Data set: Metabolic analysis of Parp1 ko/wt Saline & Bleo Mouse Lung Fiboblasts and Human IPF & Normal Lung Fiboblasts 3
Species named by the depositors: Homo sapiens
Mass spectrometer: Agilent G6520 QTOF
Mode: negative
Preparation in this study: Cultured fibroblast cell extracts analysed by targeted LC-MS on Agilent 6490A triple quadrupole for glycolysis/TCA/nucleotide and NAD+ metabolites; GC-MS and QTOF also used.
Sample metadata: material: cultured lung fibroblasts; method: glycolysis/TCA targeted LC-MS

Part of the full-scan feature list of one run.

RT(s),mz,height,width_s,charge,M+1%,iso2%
169,712.496,4.4e3,15,1,49,-
170,714.507,5.1e4,16,1,45,-
170,742.537,4.7e4,19,1,46,-
170,726.540,3.9e4,25,-,-,-
170,698.512,2.2e4,16,-,-,-
170,289.107,2.2e4,12,1,19,-
170,672.495,8.8e3,17,1,46,-
171,688.491,1.6e4,17,1,44,25
172,806.591,4.5e3,30,-,-,-
173,716.521,5.6e4,20,1,43,16
174,700.525,6.9e4,29,-,-,-
174,744.550,3.0e4,29,1,42,-
174,754.563,8.1e3,35,-,-,-
176,761.563,5.9e3,22,-,-,-
181,266.089,4.3e3,33,1,20,-
182,134.047,9.2e3,36,-,-,-
182,302.065,7.9e3,27,-,-,-
182,498.928,4.5e3,11,1,11,-
183,319.118,4.4e3,17,1,29,-
183,755.567,3.5e3,38,-,-,-
185,867.514,2.8e4,14,1,48,-
185,728.551,2.1e4,37,-,-,-
186,865.502,5.3e4,14,1,57,-
186,727.536,2.6e4,33,-,-,-
187,735.516,4.0e3,18,-,-,-
188,729.552,1.3e4,35,1,44,-
188,326.109,8.5e3,33,1,16,-
188,839.487,6.2e3,15,1,63,-
189,701.516,5.8e4,21,1,39,13
189,841.501,2.0e4,15,1,54,-
189,843.515,1.3e4,15,1,49,-
189,253.092,5.9e3,32,1,14,-
189,709.489,5.2e3,14,1,43,-
189,697.481,4.0e3,16,-,-,-
189,713.511,3.8e3,18,-,-,-
190,699.496,4.1e4,17,-,-,-
190,821.531,3.3e4,21,1,44,26
191,819.517,6.5e4,16,1,48,-
191,817.502,3.4e4,15,1,53,-
192,673.480,6.6e4,16,1,43,-
